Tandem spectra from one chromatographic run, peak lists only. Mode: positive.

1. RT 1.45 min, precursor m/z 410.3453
(410.346,100%)
(393.322,82%)
(239.147,55%)
(133.085,16%)
(268.168,16%)
(89.060,10%)
(177.110,9%)
(350.159,8%)
(267.169,8%)
(393.241,8%)
(309.191,7%)
(349.168,6%)
(132.135,5%)
(350.181,4%)

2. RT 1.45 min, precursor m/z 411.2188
(411.217,100%)
(394.319,30%)
(59.063,26%)
(307.150,18%)
(239.152,14%)
(394.342,13%)
(207.103,11%)
(133.067,11%)
(393.279,11%)
(149.095,10%)
(361.309,10%)
(379.277,9%)
(133.103,8%)
(147.082,8%)

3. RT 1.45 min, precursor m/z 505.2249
(505.227,100%)
(364.292,21%)
(59.063,19%)
(385.131,7%)
(231.125,5%)
(488.230,4%)
(470.340,4%)
(445.253,4%)
(488.348,3%)
(363.286,3%)
(470.384,3%)
(461.312,3%)
(391.354,3%)
(408.352,2%)

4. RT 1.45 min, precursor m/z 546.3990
(546.392,100%)
(529.375,19%)
(184.074,19%)
(403.235,4%)
(291.231,4%)
(247.206,2%)
(133.087,2%)
(426.169,2%)
(528.343,2%)
(177.114,2%)
(335.264,1%)
(487.276,1%)
(544.660,1%)
(165.091,1%)

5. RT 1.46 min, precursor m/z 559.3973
(559.395,100%)
(542.205,77%)
(486.143,14%)
(59.063,13%)
(430.082,7%)
(297.125,7%)
(518.368,6%)
(301.147,5%)
(353.202,4%)
(372.226,4%)
(373.242,4%)
(223.049,4%)
(281.293,3%)
(501.343,3%)

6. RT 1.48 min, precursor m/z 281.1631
(151.028,100%)
(150.026,74%)
(149.023,57%)
(281.164,26%)
(207.090,15%)
(206.089,6%)
(122.034,5%)
(121.029,3%)
(205.091,3%)

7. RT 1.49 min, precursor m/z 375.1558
(375.159,100%)
(173.054,37%)
(157.100,33%)
(225.085,28%)
(142.078,28%)
(294.210,7%)
(274.163,6%)
(141.066,4%)
(256.966,4%)
(340.289,4%)
(282.687,4%)
(129.068,4%)
(366.769,3%)
(358.260,3%)

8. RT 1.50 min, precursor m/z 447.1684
(447.169,100%)
(267.162,70%)
(327.185,36%)
(391.112,6%)
(387.211,6%)
(387.251,6%)
(259.011,4%)
(412.301,4%)
(147.119,3%)
(411.314,3%)
(271.204,3%)
(268.167,3%)
(429.319,2%)
(335.170,2%)

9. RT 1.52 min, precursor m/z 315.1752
(117.068,100%)
(315.177,76%)
(298.242,20%)
(91.055,15%)
(280.233,11%)
(115.052,10%)
(59.062,8%)
(297.238,8%)
(151.027,5%)
(195.125,5%)
(298.281,5%)
(252.238,5%)
(149.058,4%)
(150.025,4%)

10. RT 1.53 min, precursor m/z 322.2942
(305.265,100%)
(151.095,49%)
(287.232,15%)
(262.981,15%)
(89.059,14%)
(239.151,7%)
(133.080,5%)
(263.250,4%)
(305.212,3%)
(305.220,3%)
(74.099,3%)
(287.159,3%)
(287.183,3%)
(57.073,3%)

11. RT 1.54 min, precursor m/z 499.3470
(499.349,100%)
(457.153,83%)
(250.984,29%)
(481.341,12%)
(184.071,9%)
(186.075,8%)
(393.177,7%)
(185.078,7%)
(497.596,4%)
(187.011,3%)
(104.105,3%)
(59.061,3%)
(482.251,3%)
(313.263,3%)

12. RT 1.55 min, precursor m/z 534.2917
(534.295,100%)
(475.221,15%)
(475.306,9%)
(475.288,6%)
(104.107,6%)
(478.266,5%)
(184.073,4%)
(493.126,3%)
(517.269,2%)
(499.347,2%)
(475.254,2%)
(162.951,1%)
(239.137,1%)
(503.234,1%)

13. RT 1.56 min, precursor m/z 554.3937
(496.340,100%)
(554.392,17%)
(184.072,11%)
(478.330,6%)
(413.314,2%)

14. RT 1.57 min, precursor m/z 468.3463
(283.175,100%)
(451.363,35%)
(133.085,19%)
(89.060,12%)
(177.111,10%)
(195.121,3%)
(239.149,3%)

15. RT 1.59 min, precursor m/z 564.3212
(564.318,100%)
(547.268,43%)
(88.112,16%)
(119.084,10%)
(413.194,7%)
(279.122,4%)
(435.172,3%)
(477.209,3%)
(529.390,2%)
(133.062,2%)
(506.351,2%)
(506.374,2%)
(546.941,1%)
(251.151,1%)

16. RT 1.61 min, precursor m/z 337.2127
(59.063,100%)
(337.217,60%)
(279.092,6%)
(277.203,5%)
(319.268,2%)

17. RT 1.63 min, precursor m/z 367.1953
(367.196,100%)
(88.112,29%)
(89.115,9%)
(301.141,2%)
(191.040,2%)
(349.280,1%)
(322.309,1%)
(280.092,1%)
(335.259,1%)
(308.153,1%)
(335.284,1%)
(259.106,1%)
(209.066,1%)
(231.068,1%)

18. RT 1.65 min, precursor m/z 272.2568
(272.259,100%)
(255.232,14%)
(236.204,10%)
(254.252,7%)
(255.134,7%)
(219.209,5%)
(237.182,4%)
(255.115,4%)
(69.071,3%)
(135.115,3%)
(199.128,3%)
(83.088,2%)
(255.156,2%)
(255.257,2%)

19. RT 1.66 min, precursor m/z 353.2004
(293.179,100%)
(294.185,5%)
(312.155,2%)
(311.200,2%)
(203.140,2%)
(133.059,2%)

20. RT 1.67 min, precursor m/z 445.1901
(445.192,100%)
(301.217,29%)
(389.127,24%)
(223.050,13%)
(319.225,6%)
(333.066,6%)
(271.204,4%)
(149.130,4%)
(215.142,3%)
(279.110,3%)
(335.185,3%)
(59.063,3%)
(257.029,2%)
(205.197,2%)

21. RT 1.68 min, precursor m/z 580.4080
(522.355,100%)
(531.273,35%)
(580.404,35%)
(301.141,29%)
(302.145,27%)
(184.073,18%)
(539.137,17%)
(497.091,11%)
(149.095,10%)
(119.086,5%)
(504.347,5%)
(302.304,4%)
(397.203,3%)
(563.295,3%)

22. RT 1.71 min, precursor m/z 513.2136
(457.152,100%)
(513.214,49%)
(328.205,12%)
(250.983,11%)
(327.201,11%)
(496.392,10%)
(133.085,4%)
(89.060,2%)

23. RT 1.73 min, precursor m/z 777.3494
(499.199,100%)
(777.347,28%)
(457.154,12%)
(301.143,4%)
(283.282,3%)

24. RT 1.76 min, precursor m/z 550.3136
(533.290,100%)
(119.085,26%)
(272.258,24%)
(237.163,21%)
(435.166,13%)
(59.063,13%)
(491.226,10%)
(309.132,10%)
(279.125,7%)
(413.195,7%)
(184.074,6%)
(133.064,6%)
(297.133,5%)
(235.144,4%)

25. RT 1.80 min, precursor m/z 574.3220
(279.158,100%)
(149.022,46%)
(205.085,37%)
(557.290,25%)
(574.323,13%)
(421.200,8%)
(119.084,7%)
(296.187,4%)
(423.220,3%)
(458.149,2%)

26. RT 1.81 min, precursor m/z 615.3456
(416.259,100%)
(415.252,73%)
(615.350,34%)
(133.085,28%)
(598.460,23%)
(177.110,16%)
(89.060,11%)
(178.114,8%)
(134.089,7%)
(221.137,6%)
(372.225,5%)
(265.164,4%)

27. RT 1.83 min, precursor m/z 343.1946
(343.194,100%)
(284.265,18%)
(302.147,12%)
(283.264,5%)
(163.074,3%)
(301.141,2%)
(105.034,2%)
(285.168,1%)
(308.270,1%)
(233.094,1%)
(293.246,1%)
(153.020,1%)
(133.035,1%)
(193.053,1%)

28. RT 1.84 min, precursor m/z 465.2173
(235.147,100%)
(331.145,52%)
(465.219,38%)
(220.124,27%)
(237.164,27%)
(259.014,21%)
(119.087,9%)
(313.134,9%)
(223.149,8%)
(197.075,8%)
(213.052,8%)
(299.116,8%)
(345.201,7%)
(167.058,6%)

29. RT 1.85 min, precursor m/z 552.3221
(88.113,100%)
(274.270,41%)
(509.254,30%)
(411.328,30%)
(237.173,29%)
(273.258,27%)
(273.273,23%)
(492.212,21%)
(535.284,17%)
(411.286,16%)
(272.260,16%)
(472.363,16%)
(435.172,14%)
(59.063,14%)

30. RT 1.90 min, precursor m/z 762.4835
(272.258,100%)
(762.486,36%)
(254.247,21%)
(532.346,3%)

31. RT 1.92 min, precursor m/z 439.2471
(267.287,100%)
(439.245,78%)
(319.194,52%)
(421.290,51%)
(285.297,49%)
(266.285,19%)
(365.265,15%)
(379.219,9%)
(207.100,9%)
(284.290,8%)
(135.081,8%)
(161.134,5%)
(159.115,5%)
(263.129,5%)

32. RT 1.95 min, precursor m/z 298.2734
(298.276,100%)
(151.029,50%)
(150.028,41%)
(149.025,28%)
(207.089,20%)
(281.162,19%)
(263.144,16%)
(256.967,16%)
(206.093,12%)
(281.247,11%)
(205.088,8%)
(177.120,6%)
(281.137,5%)
(263.238,5%)

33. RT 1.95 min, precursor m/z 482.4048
(482.400,100%)
(283.175,69%)
(465.379,23%)
(133.085,15%)
(89.060,8%)
(177.112,8%)
(104.108,4%)
(239.148,2%)
(195.123,2%)
(184.072,1%)

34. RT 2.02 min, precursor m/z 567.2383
(567.238,100%)
(59.062,11%)
(526.235,4%)
(482.260,4%)
(526.263,3%)
(485.183,2%)
(466.184,2%)
(421.207,2%)
(522.258,1%)
(509.388,1%)
(505.252,1%)
(509.359,1%)
(259.025,1%)
(184.072,1%)

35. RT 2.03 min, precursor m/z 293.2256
(293.227,100%)
(276.262,18%)
(237.108,7%)
(210.126,6%)
(209.129,6%)
(102.133,6%)
(183.117,4%)
(108.079,4%)
(276.185,4%)
(144.079,4%)
(169.105,3%)
(119.080,3%)
(59.061,2%)
(223.146,2%)

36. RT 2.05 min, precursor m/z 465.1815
(465.182,100%)
(293.304,52%)
(259.013,41%)
(311.315,39%)
(213.049,33%)
(447.306,33%)
(304.236,21%)
(391.286,17%)
(448.230,15%)
(448.304,11%)
(447.323,9%)
(303.230,9%)
(283.173,9%)
(112.999,9%)

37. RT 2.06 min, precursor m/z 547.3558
(59.062,100%)
(531.271,96%)
(547.363,81%)
(119.085,21%)
(397.201,10%)
(411.182,10%)
(263.126,9%)
(133.066,7%)
(488.262,6%)
(307.114,6%)
(433.171,6%)
(512.418,5%)
(235.148,4%)

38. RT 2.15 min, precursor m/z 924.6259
(394.352,100%)
(377.328,49%)
(924.617,29%)
(195.122,21%)
(531.277,7%)
(553.270,2%)
(864.481,2%)

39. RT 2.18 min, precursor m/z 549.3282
(532.279,100%)
(119.086,39%)
(120.089,16%)
(398.206,15%)
(263.128,11%)
(412.185,9%)
(133.065,9%)
(264.132,9%)
(397.199,7%)
(307.117,5%)
(308.121,4%)
(411.179,4%)
(134.068,4%)
(531.276,3%)

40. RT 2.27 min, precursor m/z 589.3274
(589.327,100%)
(59.063,12%)
(311.255,1%)
(531.276,1%)
(587.452,1%)

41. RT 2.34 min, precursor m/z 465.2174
(235.147,100%)
(331.147,88%)
(220.123,38%)
(304.234,36%)
(465.214,24%)
(223.149,16%)
(303.230,15%)
(237.164,13%)
(322.243,12%)
(345.220,11%)
(281.109,8%)
(313.134,6%)
(447.294,5%)
(119.086,5%)

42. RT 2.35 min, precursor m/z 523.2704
(523.274,100%)
(463.300,12%)
(59.062,11%)
(403.211,7%)
(463.236,4%)
(235.145,3%)
(455.126,2%)
(487.346,2%)
(331.141,2%)
(365.263,2%)
(327.194,2%)
(184.075,1%)
(491.350,1%)
(463.140,1%)

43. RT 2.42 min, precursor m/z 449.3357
(449.335,100%)
(59.063,19%)
(414.308,6%)
(389.225,5%)
(329.199,5%)
(396.309,3%)
(389.340,3%)
(389.246,2%)
(366.252,2%)
(432.324,2%)
(432.358,1%)
(431.379,1%)
(301.138,1%)
(348.161,1%)

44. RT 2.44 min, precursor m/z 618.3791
(336.186,100%)
(558.325,27%)
(88.113,27%)
(477.359,22%)
(459.217,19%)
(520.279,18%)
(558.249,16%)
(575.200,12%)
(557.175,11%)
(557.200,10%)
(477.235,8%)
(455.363,7%)
(577.465,7%)
(583.397,6%)

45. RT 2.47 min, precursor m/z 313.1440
(149.022,100%)
(91.055,70%)
(313.143,47%)
(205.086,23%)
(281.248,4%)
(295.231,3%)
(296.326,3%)
(277.212,2%)
(57.072,2%)
(239.082,2%)
(123.117,2%)
(121.027,2%)
(235.144,2%)
(220.124,2%)

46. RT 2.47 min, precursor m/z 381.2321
(321.210,100%)
(381.236,12%)
(289.250,2%)

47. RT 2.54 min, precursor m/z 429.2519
(429.253,100%)
(295.193,91%)
(369.232,17%)
(309.211,16%)
(411.355,6%)
(412.168,4%)
(411.238,2%)
(371.232,2%)
(351.218,2%)
(191.025,2%)

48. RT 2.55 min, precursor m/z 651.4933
(651.486,100%)
(321.210,12%)
(295.194,10%)
(591.456,2%)
(643.312,2%)
(369.226,1%)
(184.071,1%)
(633.487,1%)
(339.222,1%)

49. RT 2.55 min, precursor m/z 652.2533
(635.301,100%)
(635.272,49%)
(321.209,44%)
(295.194,39%)
(592.476,32%)
(467.376,28%)
(322.206,25%)
(635.339,13%)
(511.405,11%)
(296.186,9%)
(637.294,8%)
(184.074,7%)
(296.201,6%)
(211.094,6%)

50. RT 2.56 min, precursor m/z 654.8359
(638.308,100%)
(637.306,40%)
(582.246,31%)
(581.242,25%)
(526.183,8%)
(525.180,8%)
(393.085,3%)
(337.023,3%)

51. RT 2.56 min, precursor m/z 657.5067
(640.315,100%)
(584.249,30%)
(638.304,13%)
(637.301,12%)
(583.248,10%)
(582.245,5%)
(639.315,5%)
(528.195,5%)
(581.244,5%)
(527.189,4%)
(327.227,3%)

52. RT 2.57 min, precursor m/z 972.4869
(637.304,100%)
(654.331,34%)
(638.308,23%)
(972.482,21%)
(581.241,15%)
(655.335,7%)
(525.176,3%)
(582.242,2%)

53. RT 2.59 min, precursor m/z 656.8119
(640.314,100%)
(639.311,90%)
(637.304,69%)
(583.248,44%)
(584.247,31%)
(581.243,24%)
(656.806,18%)
(582.247,11%)
(638.306,11%)
(527.184,10%)
(654.332,10%)
(525.173,5%)
(526.185,5%)
(528.191,5%)

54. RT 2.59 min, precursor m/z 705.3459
(705.336,100%)
(645.327,12%)
(69.046,10%)
(644.332,5%)
(645.291,3%)
(664.294,2%)
(645.214,1%)
(687.381,1%)

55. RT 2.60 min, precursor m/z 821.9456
(659.284,100%)
(637.301,73%)
(660.292,22%)
(656.812,18%)
(654.334,14%)
(581.236,13%)
(638.308,12%)
(657.310,9%)
(648.297,4%)
(821.955,3%)

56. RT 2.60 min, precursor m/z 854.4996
(637.305,100%)
(654.332,46%)
(638.311,15%)
(581.238,13%)
(655.337,8%)
(854.498,6%)
(654.831,4%)
(525.181,2%)

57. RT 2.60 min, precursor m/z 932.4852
(637.306,100%)
(654.333,51%)
(932.480,14%)
(581.242,13%)

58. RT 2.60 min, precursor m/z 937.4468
(659.286,100%)
(937.436,99%)
(301.140,41%)
(637.297,2%)

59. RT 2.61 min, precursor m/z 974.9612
(637.305,100%)
(659.285,78%)
(974.958,57%)
(638.309,23%)
(654.330,20%)
(581.240,16%)
(660.290,13%)
(655.336,5%)
(639.314,5%)
(966.938,2%)

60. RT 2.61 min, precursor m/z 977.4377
(659.285,100%)
(977.436,68%)
(660.290,18%)
(637.310,3%)
(638.315,2%)

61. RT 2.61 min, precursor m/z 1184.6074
(531.274,100%)
(1184.603,44%)
(548.299,14%)
(397.199,6%)
(637.304,6%)
(411.181,3%)
(119.085,2%)
(307.118,2%)

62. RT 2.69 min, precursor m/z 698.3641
(638.310,100%)
(582.246,27%)
(698.372,24%)
(637.307,11%)
(581.243,7%)
(526.181,5%)
(525.182,2%)

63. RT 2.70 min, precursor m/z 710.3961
(710.396,100%)
(353.266,24%)
(379.284,23%)
(380.287,22%)
(354.270,22%)
(74.098,7%)
(415.230,1%)
(364.348,1%)
(659.307,1%)
(650.520,1%)
(650.188,1%)
(693.437,1%)
(151.094,1%)
(353.219,1%)

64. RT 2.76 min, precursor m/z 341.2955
(341.297,100%)
(301.144,13%)
(323.203,6%)
(152.059,4%)
(229.045,3%)
(309.245,3%)
(277.212,3%)
(215.029,3%)
(249.267,2%)
(167.089,2%)
(324.296,2%)
(97.100,2%)
(228.090,2%)
(175.146,2%)

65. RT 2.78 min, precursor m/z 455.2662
(321.212,100%)
(455.269,75%)
(395.249,21%)

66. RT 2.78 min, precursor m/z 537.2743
(477.253,100%)
(537.276,68%)
(403.212,29%)
(481.160,7%)
(213.006,6%)
(379.287,4%)
(417.238,2%)

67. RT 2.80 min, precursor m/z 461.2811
(379.284,100%)
(461.285,59%)
(104.992,10%)
(420.298,6%)
(426.321,6%)
(401.258,5%)
(383.331,5%)
(327.234,3%)
(59.064,2%)

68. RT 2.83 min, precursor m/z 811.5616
(811.560,100%)
(455.268,75%)
(321.209,34%)
(395.247,24%)
(751.544,15%)
(659.494,12%)
(677.502,3%)
(794.413,2%)

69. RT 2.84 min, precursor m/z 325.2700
(325.273,100%)
(280.177,6%)
(208.166,5%)
(280.159,4%)
(88.114,3%)
(293.253,3%)
(149.023,3%)
(266.186,2%)
(307.297,2%)
(279.238,2%)
(267.147,2%)
(205.089,2%)
(242.188,1%)
(224.101,1%)

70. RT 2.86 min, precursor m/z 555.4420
(538.437,100%)
(497.288,72%)
(497.263,55%)
(538.468,54%)
(539.244,50%)
(59.062,43%)
(420.193,36%)
(539.268,32%)
(493.221,30%)
(476.209,30%)
(372.125,26%)
(421.184,22%)
(328.206,20%)
(208.029,20%)

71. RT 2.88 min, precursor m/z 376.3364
(359.306,100%)
(341.296,89%)
(267.258,40%)
(266.254,13%)
(249.254,10%)
(265.251,8%)
(248.246,8%)
(247.236,7%)
(339.280,7%)
(121.100,6%)
(136.118,5%)
(358.318,5%)
(149.128,4%)
(340.291,4%)

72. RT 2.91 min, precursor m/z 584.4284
(584.430,100%)
(539.258,26%)
(159.081,5%)
(483.203,4%)
(104.107,3%)
(231.079,3%)
(302.149,2%)
(497.267,2%)
(184.070,2%)
(219.169,2%)
(279.156,1%)
(371.229,1%)
(220.177,1%)
(301.139,1%)

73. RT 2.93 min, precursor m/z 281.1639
(151.028,100%)
(150.026,82%)
(149.023,64%)
(281.165,31%)
(207.089,18%)
(206.090,9%)
(121.027,5%)
(205.083,4%)
(123.034,4%)
(122.029,3%)
(197.101,3%)
(239.153,3%)
(93.034,2%)
(57.076,2%)

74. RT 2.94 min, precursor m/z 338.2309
(59.062,100%)
(60.068,19%)
(60.082,15%)
(149.027,5%)
(279.091,5%)
(280.184,4%)
(279.146,4%)
(88.113,3%)
(321.200,3%)
(280.104,3%)
(254.147,3%)
(237.140,3%)
(225.148,2%)
(212.112,2%)

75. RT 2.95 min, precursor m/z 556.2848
(539.254,100%)
(159.080,18%)
(371.227,15%)
(373.103,9%)
(175.013,7%)
(539.434,7%)
(483.206,7%)
(357.067,7%)
(231.081,4%)
(483.184,4%)
(471.374,4%)
(539.390,3%)
(221.142,3%)
(177.104,3%)

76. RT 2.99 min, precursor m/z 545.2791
(435.170,100%)
(545.280,47%)
(229.002,30%)
(183.042,15%)
(379.109,10%)
(165.032,3%)

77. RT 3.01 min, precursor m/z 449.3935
(59.062,100%)
(449.396,38%)
(389.253,13%)
(88.114,3%)
(417.301,3%)

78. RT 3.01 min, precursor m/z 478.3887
(478.392,100%)
(88.113,76%)
(461.397,8%)
(443.322,5%)
(59.063,4%)
(437.317,3%)
(460.386,3%)
(161.057,2%)
(168.000,2%)
(437.290,2%)

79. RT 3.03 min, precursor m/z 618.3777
(618.378,100%)
(88.112,29%)
(583.383,3%)
(531.277,3%)
(455.341,2%)
(435.170,2%)
(583.437,2%)
(397.211,1%)
(531.258,1%)
(434.868,1%)
(427.319,1%)
(531.310,1%)
(453.355,1%)
(477.370,1%)

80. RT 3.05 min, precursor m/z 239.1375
(163.076,100%)
(197.083,23%)
(105.030,19%)
(170.079,17%)
(59.050,14%)
(157.087,12%)
(155.043,10%)
(154.089,9%)
(117.089,8%)
(113.057,8%)
(105.042,7%)
(197.103,7%)
(84.090,6%)
(77.035,6%)

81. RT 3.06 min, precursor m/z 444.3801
(444.379,100%)
(59.062,30%)
(310.212,14%)
(427.248,10%)
(409.361,10%)
(167.108,6%)
(309.204,6%)
(377.343,6%)
(427.389,6%)
(395.338,5%)
(88.112,5%)
(345.279,5%)
(409.379,4%)
(363.280,4%)

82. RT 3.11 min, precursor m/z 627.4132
(219.172,100%)
(59.061,18%)
(301.146,18%)
(283.115,16%)
(349.297,16%)
(349.260,10%)
(609.394,9%)
(301.131,7%)
(349.057,7%)
(625.418,5%)
(271.114,5%)
(59.070,3%)
(592.443,2%)

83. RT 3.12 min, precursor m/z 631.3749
(631.376,100%)
(59.065,8%)
(596.432,6%)
(484.386,5%)
(352.320,5%)
(440.359,4%)
(571.306,3%)
(353.194,3%)
(614.431,2%)
(344.183,2%)
(287.180,2%)
(467.390,2%)
(301.146,2%)
(286.985,2%)

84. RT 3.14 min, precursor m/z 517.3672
(517.372,100%)
(387.305,73%)
(499.355,41%)
(310.276,16%)
(149.073,6%)
(457.300,4%)
(454.392,4%)
(119.084,4%)
(457.272,3%)
(261.122,3%)
(59.063,3%)
(237.162,3%)
(454.407,3%)
(235.152,3%)

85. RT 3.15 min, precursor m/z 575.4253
(280.163,100%)
(279.159,85%)
(149.023,68%)
(205.086,50%)
(206.087,33%)
(150.026,26%)
(540.435,10%)
(387.308,10%)
(516.301,8%)
(297.188,8%)
(515.175,8%)
(59.063,7%)
(517.358,7%)
(499.368,4%)

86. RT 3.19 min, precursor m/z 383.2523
(323.225,100%)
(383.256,52%)
(301.141,5%)

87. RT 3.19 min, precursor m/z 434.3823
(417.356,100%)
(399.328,93%)
(381.313,11%)
(417.237,10%)
(417.271,8%)
(167.093,7%)
(399.244,6%)
(342.285,5%)
(374.288,5%)
(145.102,4%)
(416.339,4%)
(119.088,4%)
(147.112,4%)
(361.186,4%)

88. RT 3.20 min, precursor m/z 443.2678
(323.226,100%)
(443.266,47%)
(309.209,29%)
(383.250,27%)
(341.235,2%)

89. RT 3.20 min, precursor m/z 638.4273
(638.428,100%)
(59.063,11%)
(621.314,10%)
(582.244,3%)
(578.392,1%)
(526.166,1%)
(585.482,1%)
(581.249,1%)
(163.072,1%)
(497.371,1%)

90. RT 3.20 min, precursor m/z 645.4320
(301.141,100%)
(367.282,15%)
(585.395,5%)
(301.088,4%)
(470.361,3%)
(610.455,3%)
(460.306,2%)

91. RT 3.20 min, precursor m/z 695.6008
(351.310,100%)
(695.602,38%)
(580.540,7%)
(350.310,4%)

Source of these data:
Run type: pooled QC
Method: QTOF positive mode
Dataset: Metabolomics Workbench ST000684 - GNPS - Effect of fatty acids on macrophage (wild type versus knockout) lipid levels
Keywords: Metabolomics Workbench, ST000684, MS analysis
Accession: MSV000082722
